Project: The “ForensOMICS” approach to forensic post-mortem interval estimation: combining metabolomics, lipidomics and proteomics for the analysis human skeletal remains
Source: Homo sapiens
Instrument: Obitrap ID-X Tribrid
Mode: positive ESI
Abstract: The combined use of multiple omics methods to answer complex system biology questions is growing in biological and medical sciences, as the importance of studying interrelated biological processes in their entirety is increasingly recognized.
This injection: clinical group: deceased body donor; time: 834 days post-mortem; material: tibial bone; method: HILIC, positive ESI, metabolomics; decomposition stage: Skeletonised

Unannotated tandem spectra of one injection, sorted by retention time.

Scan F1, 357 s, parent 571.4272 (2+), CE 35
# major [>20%]
133.085 / 147.348 / 147.359 / 147.368 / 173.459 / 177.111 / 221.137
# minor [<20%]
139.245 / 146.200 / 147.338 / 147.378 / 147.440 / 174.541 / 228.907 / 316.223 / 317.041 / 317.156 / 357.248

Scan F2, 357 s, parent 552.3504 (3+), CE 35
# major [>20%]
147.337 / 147.355 / 147.363 / 147.372 / 147.381 / 173.462 / 177.111 / 198.038 / 215.893 / 221.138 / 235.824 / 246.663 / 535.455 / 582.920 / 600.187 / 608.030 / 738.569 / 1058.668

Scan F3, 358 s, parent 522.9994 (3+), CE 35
# major [>20%]
133.085 / 173.455 / 173.465 / 177.111 / 203.245 / 221.138 / 236.221 / 415.415 / 648.171 / 761.539 / 1202.158
# minor [<20%]
131.070 / 148.849 / 177.990 / 182.613 / 212.407 / 219.951 / 250.515

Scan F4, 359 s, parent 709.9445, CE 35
# major [>20%]
89.060 / 133.086 / 177.113
# minor [<20%]
87.044 / 123.891 / 155.872 / 221.139 / 331.283 / 408.964 / 479.839 / 517.344 / 608.393 / 664.459 / 672.407 / 678.676 / 689.240

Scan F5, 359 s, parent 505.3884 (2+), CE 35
# major [>20%]
133.085 / 147.347 / 147.356 / 147.367 / 147.377 / 173.458 / 177.112 / 221.137 / 362.221 / 404.225 / 631.190
# minor [<20%]
113.138 / 122.095 / 132.338 / 147.337 / 185.311 / 284.897 / 514.870

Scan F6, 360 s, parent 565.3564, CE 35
# major [>20%]
89.059 / 105.069 / 133.085 / 134.089 / 142.928 / 143.919 / 282.278 / 310.309 / 320.256 / 365.714 / 547.342 / 548.335

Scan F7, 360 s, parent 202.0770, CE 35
# major [>20%]
202.077
# minor [<20%]
56.025 / 100.075 / 101.079 / 102.091 / 104.868 / 128.070 / 152.813

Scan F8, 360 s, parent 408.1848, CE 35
# major [>20%]
408.184
# minor [<20%]
89.059 / 105.069 / 193.796 / 195.121 / 215.952 / 363.162 / 366.875

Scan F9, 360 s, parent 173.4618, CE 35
# major [>20%]
51.364 / 60.736 / 62.704 / 63.207 / 92.920 / 94.102 / 99.703 / 105.497 / 120.049 / 122.804 / 166.452 / 173.465

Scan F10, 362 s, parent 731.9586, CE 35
# major [>20%]
87.044 / 89.060 / 133.086 / 177.112
# minor [<20%]
118.139 / 198.899 / 221.140 / 288.081 / 334.238 / 346.837 / 395.280 / 466.722 / 522.551 / 631.105 / 632.777 / 724.760

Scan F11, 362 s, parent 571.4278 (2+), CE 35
# major [>20%]
133.085 / 147.364 / 147.375 / 173.455 / 173.463 / 177.112 / 359.857 / 437.277 / 861.664 / 940.427
# minor [<20%]
147.344 / 147.353 / 147.356 / 179.398 / 198.353 / 304.181 / 320.795 / 428.764

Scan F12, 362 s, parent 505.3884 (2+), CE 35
# major [>20%]
133.085 / 173.462 / 177.111
# minor [<20%]
221.138 / 225.902 / 252.164 / 278.766 / 299.976 / 362.222 / 409.170 / 459.281 / 467.381 / 574.252 / 591.357 / 592.355 / 711.667 / 714.208 / 1007.247

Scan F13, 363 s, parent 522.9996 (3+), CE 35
# major [>20%]
133.085 / 173.456 / 173.465 / 177.111 / 199.125 / 889.620
# minor [<20%]
188.162 / 192.746 / 221.138 / 272.387 / 288.436 / 447.288 / 495.070 / 545.211 / 793.259 / 1312.363 / 1474.994 / 1565.179

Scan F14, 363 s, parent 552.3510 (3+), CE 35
# major [>20%]
147.348 / 147.357 / 147.367 / 147.375 / 173.462 / 177.111 / 178.007 / 178.650 / 192.446 / 199.124 / 221.137 / 235.281 / 243.064 / 243.150 / 366.001 / 535.454 / 1310.221 / 1475.068

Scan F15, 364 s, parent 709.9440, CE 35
# major [>20%]
87.044 / 89.060 / 133.086 / 177.113 / 221.139
# minor [<20%]
92.964 / 98.883 / 171.949 / 199.125 / 214.897 / 356.938 / 515.923 / 603.413 / 645.589 / 664.460

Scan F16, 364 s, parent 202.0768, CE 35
# major [>20%]
173.463 / 202.077
# minor [<20%]
56.290 / 59.781 / 96.772 / 99.470 / 103.716 / 143.858 / 149.549 / 173.454 / 178.713 / 198.407

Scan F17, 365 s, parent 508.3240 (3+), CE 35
# major [>20%]
133.085 / 173.462 / 177.111 / 199.124 / 205.135 / 221.137 / 262.983 / 328.225 / 329.615 / 400.473 / 404.570 / 471.360 / 491.430 / 588.444 / 740.458
# minor [<20%]
194.208 / 321.824 / 356.387

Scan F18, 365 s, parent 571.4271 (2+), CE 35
# major [>20%]
133.085 / 173.457 / 177.112
# minor [<20%]
138.351 / 139.948 / 173.467 / 243.653 / 247.698 / 266.972 / 274.814 / 282.326 / 293.266 / 328.084 / 421.311 / 430.585 / 790.246 / 871.740 / 994.744

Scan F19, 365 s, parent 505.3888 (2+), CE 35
# major [>20%]
133.085 / 169.228 / 173.461 / 177.112 / 193.863 / 199.124 / 221.138 / 260.992 / 273.901 / 346.181 / 362.221 / 417.071 / 560.285 / 568.884 / 591.351 / 719.514 / 796.602 / 979.381

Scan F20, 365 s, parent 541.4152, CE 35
# major [>20%]
89.059 / 101.895 / 150.814 / 344.400 / 354.951 / 392.668 / 492.785

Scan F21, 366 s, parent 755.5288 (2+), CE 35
# major [>20%]
133.085 / 173.454 / 173.463
# minor [<20%]
132.073 / 138.439 / 178.549 / 197.675 / 214.766 / 232.943 / 233.176 / 266.486 / 282.482 / 479.504 / 592.062 / 747.520 / 826.495 / 1225.721

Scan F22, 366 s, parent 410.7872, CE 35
# major [>20%]
141.065 / 265.270 / 284.996 / 316.946 / 346.289 / 392.761

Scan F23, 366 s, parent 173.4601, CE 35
# major [>20%]
56.217 / 56.243 / 58.173 / 68.507 / 73.657 / 75.608 / 86.059 / 159.982 / 169.336 / 173.463

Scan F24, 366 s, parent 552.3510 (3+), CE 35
# major [>20%]
147.343 / 147.353 / 147.361 / 147.371 / 147.380 / 173.461 / 177.111 / 199.124 / 221.138 / 435.265 / 515.628 / 535.455 / 574.539 / 665.096 / 947.471 / 958.579 / 1060.469 / 1562.297

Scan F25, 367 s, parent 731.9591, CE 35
# major [>20%]
89.060 / 133.086 / 177.112
# minor [<20%]
87.044 / 88.081 / 126.945 / 309.191 / 349.020 / 502.695 / 726.792

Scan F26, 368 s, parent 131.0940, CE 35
# major [>20%]
70.065 / 71.068
# minor [<20%]
58.065 / 60.055 / 61.052 / 61.059 / 72.052 / 86.060 / 113.084 / 113.090 / 131.094

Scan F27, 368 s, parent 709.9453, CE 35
# major [>20%]
87.044 / 89.060 / 133.086 / 177.113
# minor [<20%]
171.033 / 173.217 / 174.226 / 193.048 / 199.164 / 221.139 / 423.982 / 460.757 / 664.460

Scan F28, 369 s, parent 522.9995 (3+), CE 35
# major [>20%]
133.085 / 173.457 / 173.466 / 177.111 / 199.124 / 221.137
# minor [<20%]
193.208 / 199.311 / 233.710 / 243.151 / 258.246 / 264.330 / 269.985 / 389.538 / 397.244 / 444.559 / 844.210 / 1401.419

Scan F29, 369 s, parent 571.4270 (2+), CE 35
# major [>20%]
133.085 / 173.455 / 173.465 / 177.111 / 221.138 / 335.139 / 514.243 / 546.942 / 625.621 / 766.497 / 1085.277
# minor [<20%]
116.133 / 171.998 / 211.684

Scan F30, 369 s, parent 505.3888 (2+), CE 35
# major [>20%]
133.085 / 173.459 / 177.111
# minor [<20%]
120.661 / 122.782 / 125.709 / 126.494 / 136.120 / 221.137 / 249.388 / 503.303 / 611.076 / 617.851 / 811.174 / 825.222

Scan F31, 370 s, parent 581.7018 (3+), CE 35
# major [>20%]
173.453 / 173.463 / 177.111
# minor [<20%]
161.581 / 169.829 / 188.393 / 197.671 / 221.138 / 250.840 / 256.555 / 257.810 / 426.918 / 486.366 / 700.266 / 903.071 / 1012.261 / 1386.282

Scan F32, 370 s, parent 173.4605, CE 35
# major [>20%]
77.874 / 96.873 / 125.887 / 170.979

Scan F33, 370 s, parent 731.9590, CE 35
# major [>20%]
87.044 / 89.060 / 133.086 / 177.113
# minor [<20%]
111.877 / 117.091 / 137.981 / 177.850 / 240.130 / 551.012

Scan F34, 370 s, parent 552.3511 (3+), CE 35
# major [>20%]
173.459 / 535.454
# minor [<20%]
143.274 / 155.098 / 170.545 / 177.111 / 199.124 / 219.076 / 221.138 / 226.527 / 282.206 / 333.129 / 353.215 / 381.796 / 437.562 / 453.596 / 549.003 / 739.800

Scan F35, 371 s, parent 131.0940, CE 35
# major [>20%]
70.065 / 71.068
# minor [<20%]
60.055 / 61.059 / 72.052 / 72.054 / 86.060 / 113.083 / 113.090 / 131.094

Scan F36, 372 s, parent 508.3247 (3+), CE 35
# major [>20%]
133.085 / 173.454 / 173.464 / 177.112 / 221.137 / 491.430
# minor [<20%]
138.908 / 160.005 / 193.154 / 216.299 / 224.930 / 238.779 / 264.309 / 276.019 / 913.459 / 1037.507 / 1353.329 / 1454.922

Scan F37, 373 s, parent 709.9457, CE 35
# major [>20%]
87.044 / 89.060 / 133.086 / 177.113
# minor [<20%]
134.166 / 221.139 / 230.935 / 306.729 / 310.903 / 544.617 / 664.457

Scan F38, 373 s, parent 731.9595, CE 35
# major [>20%]
87.044 / 89.060 / 133.086 / 177.113
# minor [<20%]
118.888 / 138.078 / 221.139 / 487.665 / 552.773

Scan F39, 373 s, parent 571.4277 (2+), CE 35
# major [>20%]
117.090 / 133.085 / 147.346 / 147.355 / 147.366 / 173.460 / 177.111 / 199.124 / 221.137 / 335.511 / 471.583 / 581.230 / 636.381 / 810.255 / 824.384 / 904.404 / 921.796
# minor [<20%]
563.416

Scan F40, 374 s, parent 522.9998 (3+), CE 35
# major [>20%]
133.085 / 173.457 / 173.466 / 177.112 / 221.138
# minor [<20%]
149.660 / 199.124 / 214.748 / 221.638 / 243.151 / 287.877 / 292.566 / 304.726 / 381.601 / 719.138 / 730.552 / 1012.919 / 1390.938

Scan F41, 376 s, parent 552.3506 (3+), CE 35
# major [>20%]
173.459 / 177.111 / 221.138
# minor [<20%]
191.072 / 199.125 / 243.151 / 265.163 / 272.764 / 283.173 / 341.341 / 535.456 / 668.034 / 679.246 / 823.147 / 943.835 / 978.541 / 1327.667 / 1451.182

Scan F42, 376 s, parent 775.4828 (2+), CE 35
# major [>20%]
133.085 / 173.459 / 177.111
# minor [<20%]
197.689 / 199.124 / 220.131 / 221.137 / 237.082 / 238.283 / 245.358 / 248.818 / 285.545 / 389.426 / 408.402 / 431.759 / 755.221 / 755.757 / 775.486

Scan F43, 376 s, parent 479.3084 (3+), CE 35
# major [>20%]
133.085 / 139.910 / 143.977 / 146.331 / 150.246 / 157.550 / 162.268 / 173.463 / 177.111 / 191.724 / 221.137 / 225.522 / 243.151 / 305.610 / 311.381 / 409.277 / 419.428 / 454.898

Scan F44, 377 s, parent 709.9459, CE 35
# major [>20%]
89.060 / 133.086 / 496.271
# minor [<20%]
85.105 / 87.044 / 108.936 / 156.181 / 168.081 / 175.097 / 177.113 / 223.865 / 294.917 / 366.238 / 389.271 / 664.457

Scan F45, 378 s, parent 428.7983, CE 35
# major [>20%]
66.960 / 70.065 / 106.978 / 116.089

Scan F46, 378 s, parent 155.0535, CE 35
# major [>20%]
73.076 / 74.031 / 107.050 / 123.964 / 155.053

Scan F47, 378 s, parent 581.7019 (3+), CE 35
# major [>20%]
173.455 / 173.464 / 177.111 / 221.137 / 537.534
# minor [<20%]
168.392 / 281.670 / 285.516 / 325.448 / 349.664

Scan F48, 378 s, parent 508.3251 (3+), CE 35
# major [>20%]
133.085 / 147.354 / 147.363 / 177.111 / 221.137 / 491.429
# minor [<20%]
147.344 / 147.372 / 147.382 / 173.462 / 199.124 / 239.147 / 266.553 / 731.832 / 766.522 / 956.478 / 1408.831 / 1497.437

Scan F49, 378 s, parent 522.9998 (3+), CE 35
# major [>20%]
133.085 / 173.454 / 173.464 / 177.111 / 221.138
# minor [<20%]
131.069 / 151.670 / 199.125 / 226.941 / 274.543 / 275.992 / 298.483 / 300.944 / 417.945 / 695.964 / 711.711 / 827.846 / 1063.885

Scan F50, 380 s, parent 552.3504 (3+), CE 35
# major [>20%]
173.457 / 177.111 / 221.138 / 535.456
# minor [<20%]
139.289 / 173.467 / 199.125 / 244.574 / 265.165 / 283.172 / 353.215 / 767.459 / 854.894

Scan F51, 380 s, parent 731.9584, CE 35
# major [>20%]
87.044 / 89.060 / 133.086 / 177.112
# minor [<20%]
102.068 / 134.089 / 199.127 / 235.742 / 283.175 / 292.299 / 401.071 / 444.286 / 500.501 / 535.702 / 586.438 / 706.780

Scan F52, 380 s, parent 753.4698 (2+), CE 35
# major [>20%]
133.085 / 173.462 / 177.112 / 221.138
# minor [<20%]
141.393 / 144.394 / 199.123 / 228.804 / 262.196 / 327.569 / 336.274 / 350.960 / 364.861 / 745.464 / 921.215 / 1128.668

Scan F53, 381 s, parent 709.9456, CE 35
# major [>20%]
87.044 / 89.060 / 133.086
# minor [<20%]
160.177 / 177.113 / 199.125 / 221.139 / 350.253 / 408.369 / 496.271 / 653.335

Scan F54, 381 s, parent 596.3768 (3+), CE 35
# major [>20%]
173.460 / 177.111 / 221.138 / 579.480
# minor [<20%]
161.269 / 161.529 / 171.495 / 198.613 / 205.005 / 215.517 / 259.671 / 265.164 / 295.696 / 337.550 / 418.054 / 509.839

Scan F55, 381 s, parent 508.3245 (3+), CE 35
# major [>20%]
133.085 / 173.458 / 177.111 / 221.138 / 491.429
# minor [<20%]
138.170 / 181.560 / 190.084 / 199.125 / 221.838 / 261.598 / 283.197 / 342.577 / 349.731 / 420.314 / 1226.183 / 1291.542 / 1366.536

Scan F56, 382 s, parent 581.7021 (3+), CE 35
# major [>20%]
147.331 / 147.348 / 147.357 / 147.365 / 147.374 / 173.463 / 177.111 / 221.137 / 265.164 / 281.295 / 282.278 / 338.237 / 353.216 / 537.843 / 637.700 / 770.418 / 1671.124 / 1705.385

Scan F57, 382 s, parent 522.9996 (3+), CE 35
# major [>20%]
133.085 / 173.463 / 177.111 / 221.138
# minor [<20%]
155.099 / 194.142 / 199.125 / 233.460 / 243.653 / 256.690 / 265.180 / 283.173 / 569.307 / 581.723 / 732.201 / 751.244 / 962.466 / 1136.259

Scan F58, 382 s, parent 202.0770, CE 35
# major [>20%]
202.077
# minor [<20%]
74.040 / 79.106 / 114.956 / 118.118 / 182.236 / 185.060 / 186.864

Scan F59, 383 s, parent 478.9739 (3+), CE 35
# major [>20%]
133.085 / 173.460 / 177.111 / 221.138
# minor [<20%]
143.334 / 145.436 / 189.841 / 193.382 / 197.080 / 209.991 / 224.160 / 237.641 / 246.992 / 253.129 / 381.525 / 476.221 / 856.875 / 1238.025

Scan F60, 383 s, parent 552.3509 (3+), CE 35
# major [>20%]
147.341 / 147.350 / 147.358 / 147.368 / 147.376 / 173.460 / 177.111 / 195.386 / 221.137 / 243.150 / 314.575 / 393.576 / 393.778 / 397.244 / 535.456 / 537.065 / 609.634
# minor [<20%]
612.896
